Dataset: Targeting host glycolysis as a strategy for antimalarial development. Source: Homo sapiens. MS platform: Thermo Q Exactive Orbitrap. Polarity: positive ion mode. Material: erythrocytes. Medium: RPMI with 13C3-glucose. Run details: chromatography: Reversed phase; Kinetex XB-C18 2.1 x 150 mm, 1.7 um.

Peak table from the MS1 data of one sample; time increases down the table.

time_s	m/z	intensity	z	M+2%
122	307.083	7.8e4	-	-
122	154.061	7.6e4	-	-
122	143.118	7.4e4	-	-
122	108.045	6.8e4	-	-
123	256.081	1.4e5	-	-
123	201.008	1.3e5	-	-
123	152.951	6.7e4	-	-
123	238.071	2.0e5	-	-
123	79.039	1.3e5	-	-
123	176.038	1.1e5	-	-
123	169.086	7.8e4	-	-
123	117.935	7.6e4	-	-
123	118.968	7.4e4	-	-
123	377.262	7.3e4	-	-
123	157.061	7.2e4	-	-
123	174.132	7.1e4	-	-
124	120.528	2.4e5	-	-
124	129.055	9.7e4	-	-
124	213.959	8.5e4	-	-
124	167.082	8.4e4	-	-
124	189.127	7.6e4	-	-
124	79.109	6.4e4	-	-
124	163.050	4.3e4	-	-
125	79.036	2.1e5	-	-
125	322.107	2.0e5	-	-
125	79.001	1.2e5	-	-
125	140.071	1.2e5	-	-
125	156.991	9.5e4	-	-
125	148.097	8.4e4	-	-
125	117.006	7.9e4	-	-
125	164.071	7.3e4	-	-
125	229.975	7.3e4	-	-
125	193.953	7.0e4	-	-
125	366.133	6.9e4	-	-
125	78.989	6.6e4	-	-
125	217.159	7.1e4	-	-
125	236.939	6.5e4	-	-
125	125.964	6.5e4	-	-
125	284.961	3.5e4	-	-
126	108.001	9.6e4	-	-
126	115.059	8.0e4	-	-
126	128.082	7.8e4	-	-
126	100.113	7.0e4	-	-
126	139.018	4.5e4	-	-
127	152.032	1.2e5	-	-
127	155.974	1.0e5	-	-
127	120.981	1.0e5	-	-
127	159.965	7.9e4	-	-
127	246.977	7.4e4	-	-
127	307.083	6.5e4	-	-
127	131.086	6.4e4	-	-
127	214.002	5.9e4	-	-
127	111.531	3.8e4	-	-
127	120.056	3.9e4	-	-
128	209.190	6.9e4	-	-
128	174.112	4.2e4	-	-
129	133.975	8.9e4	-	-
129	78.014	6.6e4	-	-
129	98.513	2.6e5	-	-
130	89.508	1.9e5	-	-
130	191.082	6.5e4	-	-
130	122.097	5.8e4	-	-
130	167.090	6.9e4	-	-
131	172.977	2.6e5	-	-
131	90.948	1.5e5	-	-
131	153.956	1.5e5	-	-
131	122.020	9.5e4	-	-
131	116.978	7.3e4	-	-
131	149.117	7.0e4	-	-
131	163.148	6.2e4	-	-
131	159.065	5.6e4	-	-
132	150.014	7.6e4	-	-
132	126.066	6.6e4	-	-
132	128.019	6.5e4	-	-
132	193.159	7.4e4	-	-
133	200.972	2.4e5	-	-
133	186.981	1.9e5	-	-
133	217.957	1.6e5	-	-
133	140.951	1.4e5	-	-
133	118.943	1.3e5	-	-
133	79.042	1.3e5	-	-
133	266.233	1.1e5	-	-
133	76.999	1.0e5	-	-
133	245.078	9.7e4	-	-
133	142.967	9.1e4	-	-
133	202.988	8.9e4	-	-
133	140.962	8.4e4	-	-
133	147.076	8.3e4	-	-
133	191.164	7.6e4	-	-
133	136.953	7.3e4	-	-
133	209.965	7.2e4	-	-
133	117.070	6.3e4	-	-
133	213.959	6.2e4	-	-
133	157.086	6.2e4	-	-
133	195.993	5.9e4	-	-
134	100.511	2.6e5	-	-
134	131.123	8.5e4	-	-
134	240.109	6.9e4	-	-
134	79.041	1.7e5	-	-
134	72.938	6.2e4	-	-
135	79.045	1.1e5	-	-
135	156.066	6.3e4	-	-
135	103.051	5.1e4	-	-
136	98.014	1.0e5	-	-
136	156.042	9.7e4	-	-
136	303.884	7.4e4	-	-
136	118.006	7.2e4	-	-
136	163.965	1.1e5	-	-
136	158.003	7.9e4	-	-
137	122.060	2.6e5	-	-
137	156.966	1.7e5	-	-
137	233.113	1.2e5	-	-
137	140.996	9.8e4	-	-
137	309.094	9.4e4	-	-
137	84.064	8.2e4	-	-
137	156.102	7.4e4	-	-
137	119.090	7.2e4	-	-
137	185.984	7.0e4	-	-
137	148.097	6.9e4	-	-
137	140.046	6.1e4	-	-
137	139.018	6.1e4	-	-
138	140.071	1.3e5	-	-
138	195.138	5.9e4	-	-
138	116.967	1.9e5	-	-
138	189.066	5.8e4	-	-
139	169.159	7.1e4	-	-
139	182.093	5.4e4	-	-
139	111.969	9.1e4	-	-
139	136.953	6.7e4	-	-
139	79.520	6.2e4	-	-
139	97.077	5.0e4	-	-
140	317.115	1.7e5	-	-
140	133.975	8.9e4	-	-
140	162.968	8.0e4	-	-
140	101.097	6.6e4	-	-
140	170.012	5.9e4	-	-
141	98.072	1.4e5	-	-
141	126.972	8.6e4	-	-
141	170.097	8.5e4	-	-
141	139.963	7.9e4	-	-
141	144.957	7.6e4	-	-
141	89.941	7.3e4	-	-
141	79.520	6.8e4	-	-
141	117.960	1.0e5	-	-
141	144.982	7.9e4	-	-
141	112.967	6.9e4	-	-
141	185.965	6.7e4	-	-
141	193.144	6.6e4	-	-
141	195.993	5.9e4	-	-
141	182.081	5.4e4	-	-
142	163.940	2.1e5	-	-
142	118.968	9.1e4	-	-
142	161.012	8.2e4	-	-
142	117.935	7.5e4	-	-
142	158.003	6.9e4	-	-
142	120.056	6.8e4	-	-
142	164.079	6.0e4	-	-
143	303.058	2.1e5	-	-
143	153.055	9.1e4	-	-
143	183.081	8.5e4	-	-
143	177.128	7.8e4	-	-
143	181.086	7.7e4	-	-
143	241.216	7.6e4	-	-
143	236.939	7.5e4	-	-
143	191.082	7.3e4	-	-
143	74.063	7.1e4	-	-
143	72.938	6.1e4	-	-
143	101.035	5.9e4	-	-
143	183.113	5.2e4	-	-
144	85.041	6.6e4	-	-
144	118.006	5.9e4	-	-
144	95.061	5.3e4	-	-
145	139.018	7.4e4	-	-
145	163.050	7.1e4	-	-
145	168.066	5.7e4	-	-
146	110.021	1.8e5	-	-
147	173.081	8.5e4	-	-
147	98.014	7.2e4	-	-
147	335.043	5.5e4	-	-
147	484.116	1.3e5	-	-
147	103.059	6.2e4	-	-
147	209.190	6.1e4	-	-
147	666.070	5.7e4	-	-
148	334.043	8.2e4	-	-
148	356.076	7.9e4	-	-
148	311.544	7.8e4	-	-
148	116.002	6.7e4	-	-
148	108.045	6.4e4	-	-
148	91.028	1.3e5	-	-
149	112.018	1.4e5	-	-
149	327.008	5.7e4	-	-
149	303.884	5.7e4	-	-
150	183.175	6.8e4	-	-
150	100.113	6.0e4	-	-
151	141.984	1.5e5	-	-
151	156.991	1.3e5	-	-
151	120.024	1.0e5	-	-
151	98.962	1.0e5	-	-
151	102.536	8.8e4	-	-
151	112.967	7.6e4	-	-
151	157.061	6.4e4	-	-
151	83.022	6.2e4	-	-
151	221.973	6.2e4	-	-
151	145.035	6.2e4	-	-
151	237.960	5.8e4	-	-
152	82.538	7.0e4	-	-
152	75.058	6.4e4	-	-
152	255.232	5.9e4	-	-
152	129.054	9.4e4	-	-
152	120.981	9.0e4	-	-
152	185.984	8.5e4	-	-
152	149.045	7.8e4	-	-
152	245.079	7.0e4	-	-
152	181.086	6.9e4	-	-
152	223.989	6.6e4	-	-
152	156.066	6.5e4	-	-
152	175.112	6.0e4	-	-
152	182.093	6.0e4	-	-
152	197.190	5.8e4	-	-
152	120.056	5.6e4	-	-
154	79.030	2.5e5	-	-
154	185.129	6.0e4	-	-
155	91.058	6.7e4	-	-
155	241.216	6.1e4	-	-
155	140.046	5.8e4	-	-
155	214.945	5.6e4	-	-
156	131.123	7.2e4	-	-
156	223.169	6.0e4	-	-
157	97.077	6.2e4	-	-
157	163.148	5.4e4	-	-
157	112.087	4.8e4	-	-
158	215.912	1.8e5	-	-
158	234.957	1.1e5	-	-
158	171.113	7.6e4	-	-
158	215.937	7.1e4	-	-
158	108.081	5.9e4	-	-
158	181.951	5.2e4	-	-
158	79.055	5.0e4	-	-
159	377.263	6.1e4	-	-
159	82.538	5.4e4	-	-
159	195.931	8.8e4	-	-
159	170.097	7.1e4	-	-
159	149.117	6.8e4	-	-
159	445.826	5.3e4	-	-
159	232.956	4.9e4	-	-
160	236.957	1.6e5	-	-
160	136.931	1.3e5	-	-
160	223.963	1.0e5	-	-
160	332.885	9.0e4	-	-
160	152.128	7.8e4	-	-
160	290.899	6.8e4	-	-
160	100.080	5.7e4	-	-
160	275.915	5.6e4	-	-
160	148.116	4.9e4	-	-
161	218.984	2.6e5	-	-
161	275.935	1.7e5	-	-
161	213.941	1.7e5	-	-
161	99.532	1.6e5	-	-
161	211.941	1.3e5	-	-
161	238.952	8.2e4	-	-
161	252.944	7.2e4	-	-
161	204.087	6.5e4	-	-
161	163.050	5.9e4	-	-
161	142.967	5.7e4	-	-
161	225.132	4.9e4	-	-
161	126.972	5.4e4	-	-
162	291.907	8.6e4	-	-
162	283.019	7.2e4	-	-
163	252.919	1.6e5	-	-
163	261.037	1.2e5	-	-
163	229.907	8.4e4	-	-
163	196.961	7.6e4	-	-
163	293.907	7.2e4	-	-
163	173.021	6.5e4	-	-
163	147.076	6.3e4	-	-
163	183.175	6.0e4	-	-
163	100.113	5.4e4	-	-
163	142.098	5.0e4	-	-
163	228.899	1.1e5	-	-
163	103.055	7.0e4	-	-
163	103.051	5.7e4	-	-
164	155.118	5.1e4	-	-
165	120.967	1.4e5	-	-
165	156.077	5.5e4	-	-
165	129.055	8.8e4	-	-
165	317.115	5.7e4	-	-
166	181.097	4.6e4	-	-
167	243.026	7.5e4	-	-
167	178.058	4.4e4	-	-
167	178.123	5.7e4	-	-
167	133.105	5.3e4	-	-
168	105.037	1.5e5	-	-
168	352.117	7.3e4	-	-
168	73.048	4.6e4	-	-
169	133.927	4.9e4	-	-
169	131.070	4.6e4	-	-
169	67.055	4.3e4	-	-
169	191.107	4.4e4	-	-
170	168.940	4.9e4	-	-
171	140.115	4.4e4	-	-
171	219.196	5.5e4	-	-
173	117.070	6.7e4	-	-
173	263.053	6.6e4	-	-
174	97.077	4.3e4	-	-
175	174.113	4.6e4	-	-
175	116.079	4.5e4	-	-
175	149.117	4.2e4	-	-
175	178.167	4.7e4	-	-
175	207.159	4.5e4	-	-
176	131.123	6.1e4	-	-
176	154.050	4.8e4	-	-
176	138.091	4.0e4	-	-
176	81.015	7.7e4	-	-
176	103.051	5.8e4	-	-
